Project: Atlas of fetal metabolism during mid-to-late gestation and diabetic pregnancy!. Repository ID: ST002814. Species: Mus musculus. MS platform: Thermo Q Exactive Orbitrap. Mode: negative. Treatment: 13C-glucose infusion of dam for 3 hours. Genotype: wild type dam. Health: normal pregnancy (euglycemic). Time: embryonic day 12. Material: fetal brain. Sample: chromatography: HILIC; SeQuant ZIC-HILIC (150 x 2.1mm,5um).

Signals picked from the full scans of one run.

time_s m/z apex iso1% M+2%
694 156.0028 3.2e4 - -
694 584.0390 3.0e4 - -
694 289.0076 2.7e4 - -
694 219.0317 2.4e4 - -
694 622.9879 2.2e4 - -
694 252.9224 1.8e4 - -
694 220.0351 1.8e4 - -
694 113.0224 1.7e4 - -
697 187.1182 2.6e4 - -
697 497.0616 2.1e4 - -
697 174.0385 1.5e4 - -
697 581.9065 1.3e4 - -
701 271.4708 1.5e5 25 -
701 182.9292 2.8e4 - -
701 641.9226 2.2e4 35 -
701 559.9248 2.2e4 - -
701 526.9958 1.9e4 - -
701 201.0747 9.5e3 - -
704 565.9279 5.4e4 34 21
704 159.1118 4.2e4 - -
704 524.9886 3.3e4 40 -
704 196.8929 3.0e4 - -
704 233.0283 2.9e4 - -
704 546.9579 2.8e4 - -
704 272.4692 1.9e4 - -
704 182.9415 1.8e4 - -
704 145.0120 1.8e4 - -
704 587.9109 1.5e4 - -
704 663.9059 1.4e4 - -
704 199.1041 1.3e4 - -
704 279.0707 1.2e4 - -
708 171.0277 3.7e4 - -
708 548.9647 1.6e4 - -
708 172.0309 1.2e4 - -
708 116.9217 1.2e4 - -
708 142.9610 1.2e4 - -
711 173.0345 2.3e4 - -
711 273.8890 1.7e4 - -
711 127.0380 1.3e4 - -
711 187.9031 1.2e4 - -
714 224.9136 4.4e4 - -
714 116.9399 2.8e4 - -
714 140.9807 2.4e4 - -
714 183.0303 1.7e4 - -
714 194.9130 1.3e4 - -
714 116.9302 1.3e4 - -
714 195.9114 1.2e4 - -
714 290.0146 1.1e4 - -
714 549.9354 1.1e4 - -
714 172.9745 1.1e4 - -
718 182.8961 4.1e4 - -
718 206.9477 4.0e4 - -
718 136.9475 3.7e4 - -
718 350.8579 3.4e4 26 -
718 216.8517 2.6e4 - -
718 272.0167 2.3e4 - -
718 485.1949 2.0e4 - -
718 194.9501 1.7e4 - -
718 264.9064 1.7e4 - -
718 258.8898 1.3e4 - -
718 307.9928 1.3e4 - -
718 236.9194 1.1e4 - -
718 141.9643 9.6e3 - -
721 323.1434 1.2e5 16 -
721 192.9093 1.0e5 - -
721 273.8811 5.4e4 - -
721 192.9174 2.6e4 - -
721 345.1252 2.6e4 - -
721 138.9084 2.5e4 - -
721 312.0090 1.9e4 - -
721 144.9137 1.8e4 - -
721 194.9380 1.7e4 - -
721 174.9157 1.5e4 - -
721 148.9597 1.4e4 - -
721 176.8934 1.4e4 - -
721 184.9361 1.1e4 - -
721 242.9119 1.1e4 - -
725 143.9135 1.5e5 - -
725 114.9321 1.2e5 - -
725 156.9410 8.9e4 - -
725 196.9012 7.2e4 - -
725 118.9249 6.8e4 - -
725 180.9560 5.8e4 14 -
725 228.9298 4.8e4 - -
725 222.9131 4.1e4 - -
725 290.8917 4.1e4 - -
725 204.9111 4.0e4 - -
725 246.9279 3.4e4 - -
725 99.9238 2.9e4 - -
725 268.0692 2.6e4 - -
725 274.8786 2.5e4 - -
725 254.9172 2.5e4 - -
725 152.9249 2.5e4 - -
725 158.9739 2.0e4 - -
725 244.9037 1.7e4 - -
725 116.9309 1.6e4 - -
725 270.8865 1.6e4 - -
725 134.8926 1.4e4 - -
725 294.9016 1.4e4 - -
725 172.0231 1.4e4 - -
725 240.8877 1.4e4 - -
725 123.9444 1.2e4 - -
725 154.9577 1.2e4 - -
725 280.9022 1.2e4 - -
725 262.9054 1.0e4 - -
725 282.9041 1.0e4 - -
725 354.8760 9.5e3 - -
729 140.9635 9.5e4 - -
729 188.9372 8.7e4 - -
729 140.9760 5.8e4 - -
729 178.9011 3.1e4 - -
729 138.9394 3.0e4 - -
729 290.0271 2.5e4 - -
729 116.9137 2.4e4 - -
729 134.9710 2.0e4 - -
729 156.9190 2.0e4 - -
729 314.8839 1.8e4 - -
729 132.9823 1.7e4 - -
729 194.8757 1.7e4 - -
729 320.8930 1.3e4 - -
729 189.9564 1.2e4 - -
729 244.8728 9.5e3 - -
732 206.0446 7.5e4 - -
732 250.0347 5.8e4 - -
732 116.9406 2.3e4 - -
732 312.8999 1.3e4 - -
732 171.9582 1.2e4 - -
732 215.0452 1.2e4 - -
736 232.9226 4.2e4 - -
736 112.0020 3.4e4 - -
736 174.9526 2.8e4 - -
736 210.0024 2.4e4 - -
736 183.9866 2.2e4 - -
736 194.9332 1.6e4 - -
739 313.1834 1.3e5 - -
739 154.9452 5.8e4 - -
739 243.0794 5.0e4 - -
739 291.0530 4.6e4 - -
739 287.0369 4.4e4 - -
739 173.9555 4.2e4 - -
739 285.0360 3.5e4 - -
739 309.0507 3.3e4 - -
739 265.0435 2.6e4 - -
739 212.0868 2.4e4 - -
739 269.0588 2.3e4 - -
739 170.0993 2.1e4 - -
739 381.2002 1.7e4 - -
739 351.0070 1.7e4 - -
739 281.0200 1.7e4 - -
739 343.0609 1.3e4 - -
739 199.0956 1.1e4 - -
739 200.9401 1.0e4 - -
739 278.9185 1.0e4 - -
742 185.0886 1.9e5 - -
742 265.0552 1.4e5 - -
742 209.0070 1.3e5 - -
742 203.0866 1.2e5 - -
742 115.9187 9.4e4 - -
742 229.0784 8.1e4 - -
742 245.0215 7.2e4 - -
742 219.0642 7.0e4 - -
742 182.9332 6.8e4 - -
742 331.1814 4.9e4 - -
742 251.0605 4.2e4 - -
742 269.0712 3.6e4 - -
742 223.0860 3.3e4 - -
742 356.1837 3.1e4 - -
742 182.9790 2.9e4 - -
742 241.0841 2.9e4 - -
742 371.1735 2.8e4 - -
742 334.1395 2.7e4 - -
742 182.9951 2.1e4 - -
742 293.1738 1.9e4 - -
742 156.0646 1.7e4 - -
742 233.1010 1.7e4 - -
742 205.0844 1.6e4 - -
742 226.1064 1.5e4 - -
742 188.0909 1.5e4 - -
742 260.1273 1.2e4 - -
742 144.0645 1.1e4 - -
742 187.0591 9.8e3 - -
742 164.0332 9.5e3 - -
746 111.0066 1.1e5 - -
746 462.0011 7.2e4 - -
746 182.9705 6.1e4 - -
746 510.1285 3.5e4 - -
746 182.9454 3.2e4 - -
746 526.0914 2.7e4 - -
746 316.8876 2.4e4 - -
746 532.1111 2.1e4 - -
746 345.0579 2.1e4 - -
746 351.1806 2.1e4 - -
746 361.1478 1.9e4 - -
746 146.0931 1.4e4 - -
746 200.0011 1.3e4 - -
746 155.0693 1.2e4 - -
746 184.9425 1.1e4 - -
746 242.1014 1.1e4 - -
746 175.0227 1.0e4 - -
749 364.0235 2.2e5 17 -
749 320.0022 1.5e5 - -
749 440.0178 1.2e5 - -
749 194.0277 1.0e5 - -
749 488.1333 8.9e4 25 -
749 320.0905 6.3e4 - -
749 553.1294 5.2e4 27 -
749 510.1123 4.7e4 - -
749 504.1107 3.9e4 - -
749 225.9974 2.9e4 - -
749 446.0146 2.4e4 - -
749 575.1101 2.3e4 - -
749 129.0269 2.2e4 - -
749 477.9628 1.9e4 - -
749 100.0385 1.8e4 - -
749 170.0802 1.7e4 - -
749 441.9661 1.6e4 - -
749 126.0540 1.3e4 - -
749 301.0632 1.2e4 - -
749 76.0103 1.1e4 - -
749 132.9651 1.0e4 - -
752 424.0328 2.1e5 21 -
752 418.0363 2.1e5 14 -
752 128.5253 2.0e5 - -
752 110.0226 1.9e5 - -
752 111.0067 1.9e5 12 -
752 146.0437 1.8e5 - -
752 685.0923 1.6e5 24 -
752 324.0731 1.5e5 34 -
752 502.0092 1.1e5 18 -
752 137.5305 1.0e5 - -
752 172.0594 1.0e5 - -
752 358.0158 8.9e4 15 -
752 531.1459 8.8e4 28 -
752 80.0151 8.5e4 - -
752 182.9540 6.9e4 - -
752 679.0780 6.7e4 - -
752 196.0592 6.1e4 - -
752 423.0360 6.0e4 - -
752 284.0389 6.0e4 - -
752 173.0069 5.6e4 - -
752 490.1209 5.4e4 - -
752 707.0702 4.8e4 - -
752 701.0584 4.6e4 - -
752 380.0260 4.5e4 - -
752 195.0313 3.6e4 - -
752 346.0560 3.3e4 - -
752 150.5202 3.3e4 - -
752 761.0842 3.2e4 - -
752 185.1527 2.7e4 - -
752 398.0360 2.7e4 - -
752 501.0131 2.7e4 - -
752 874.1941 2.6e4 - -
752 184.9505 2.4e4 - -
752 184.9342 2.3e4 - -
752 86.0227 2.2e4 - -
752 188.9921 2.1e4 - -
752 783.0629 1.9e4 - -
752 729.0502 1.9e4 - -
752 75.5125 1.6e4 - -
752 152.0695 1.6e4 - -
752 213.1839 1.5e4 - -
752 172.0959 1.4e4 - -
752 441.9940 1.4e4 - -
752 171.0755 1.3e4 - -
752 125.0336 1.3e4 - -
752 129.9982 1.2e4 - -
752 237.1323 1.2e4 - -
752 142.0852 1.1e4 - -
752 167.0516 1.1e4 - -
752 190.9888 1.1e4 - -
752 187.0953 1.1e4 - -
752 100.0206 1.0e4 - -
752 151.0379 9.7e3 - -
756 320.1218 1.9e5 13 -
756 319.9926 1.1e5 - -
756 440.0047 6.0e4 27 -
756 358.0062 5.7e4 - -
756 379.9984 3.9e4 - -
756 320.1361 3.9e4 - -
756 306.0624 3.7e4 - -
756 723.0398 3.6e4 - -
756 362.0279 3.0e4 - -
756 301.9880 2.5e4 - -
756 535.9915 1.5e4 - -
756 226.9518 1.1e4 - -
759 364.0110 5.4e4 40 -
759 386.0052 5.1e4 - -
759 461.9856 3.4e4 32 -
759 184.9867 3.0e4 - -
759 379.9863 2.4e4 - -
759 360.0399 2.4e4 - -
759 306.1644 2.0e4 - -
759 138.9855 1.8e4 - -
759 407.9867 1.2e4 - -
759 557.9733 1.1e4 - -
762 385.9927 1.8e4 - -
762 169.0851 1.3e4 - -
766 258.9190 3.3e4 - -
766 276.9300 3.2e4 - -
766 336.8958 2.4e4 - -
766 290.8918 2.1e4 - -
766 113.0588 1.3e4 - -
769 319.0609 6.0e4 - -
769 516.1533 2.8e4 - -
769 494.1702 2.5e4 - -
769 411.0866 1.9e4 - -
769 112.9353 1.7e4 - -
769 116.9403 1.2e4 - -
769 216.9264 1.2e4 - -
776 341.1891 3.4e4 - -
776 173.1259 3.1e4 - -
776 184.9504 2.2e4 - -
776 197.9558 1.4e4 - -
776 173.0433 1.2e4 - -
776 182.0075 1.2e4 - -
776 225.9972 9.9e3 - -
779 369.1949 1.9e5 18 -
779 347.2133 1.2e5 13 -
779 235.0768 1.2e5 8 -
779 293.0611 8.7e4 - -
779 178.0577 6.7e4 - -
779 174.0997 6.2e4 - -
779 391.1768 5.3e4 - -
779 295.0312 3.7e4 - -
779 521.3231 3.4e4 - -
779 156.0757 2.9e4 - -
779 369.1825 2.6e4 - -
779 183.0283 2.3e4 - -
779 445.1894 2.2e4 - -
779 343.0606 2.2e4 - -
779 335.0237 2.1e4 - -
779 295.0401 1.9e4 - -
779 467.1721 1.8e4 - -
779 251.0508 1.8e4 - -
779 337.0248 1.5e4 - -
779 373.0628 1.5e4 - -
779 317.0217 1.5e4 - -
779 222.0826 1.4e4 - -
779 543.3072 1.3e4 - -
779 341.0404 1.3e4 - -
779 385.1591 1.2e4 - -
779 565.2885 1.2e4 - -
779 485.0220 1.2e4 - -
779 377.0346 1.0e4 - -
782 213.0822 8.2e4 - -
782 154.9452 8.0e4 - -
782 279.0666 7.8e4 - -
782 384.1894 7.8e4 14 -
782 271.0794 7.6e4 - -
782 301.0483 6.6e4 - -
782 232.9227 6.3e4 - -
782 182.9863 6.2e4 - -
782 253.0747 6.1e4 14 15
782 257.0848 5.9e4 - -
782 229.0598 5.6e4 - -
782 174.9526 4.1e4 - -
782 362.1451 3.6e4 - -
782 211.0581 3.3e4 - -
782 319.0462 2.9e4 - -
782 124.0053 2.5e4 - -
782 251.0922 2.5e4 - -
782 391.1641 2.2e4 - -
782 293.0486 1.6e4 - -
782 475.1598 1.5e4 - -
782 194.9442 1.4e4 - -
782 407.0455 1.3e4 - -
782 262.0753 1.2e4 - -
782 215.0797 1.2e4 - -
782 384.1270 1.1e4 - -
782 329.0689 1.1e4 - -
782 235.1795 9.8e3 - -
782 273.0586 9.7e3 - -
786 173.9554 6.8e4 11 -
786 315.0426 3.9e4 - -
786 173.0795 2.8e4 - -
786 173.1290 2.3e4 - -
786 233.9222 1.0e4 - -
786 116.0778 1.0e4 - -
789 182.9342 7.6e4 - -
789 94.9685 1.5e4 - -
789 315.0302 1.5e4 - -
793 220.9342 3.1e4 - -
793 385.0298 9.7e3 - -
796 317.8717 1.7e4 - -
796 182.9413 1.1e4 - -
799 94.9911 1.6e5 - -
803 198.9521 5.7e4 - -
803 184.9883 2.2e4 - -
803 184.9350 1.8e4 - -
803 153.0648 9.4e3 - -
806 83.9923 9.9e3 - -
809 449.1015 1.3e5 18 8
809 298.9113 3.2e4 - -
809 136.9475 2.8e4 - -
809 224.0470 2.4e4 - -
809 471.0835 2.1e4 - -
809 196.9265 1.5e4 - -
813 182.9544 7.5e4 - -
813 158.9419 5.4e4 - -
813 286.0111 2.2e4 - -
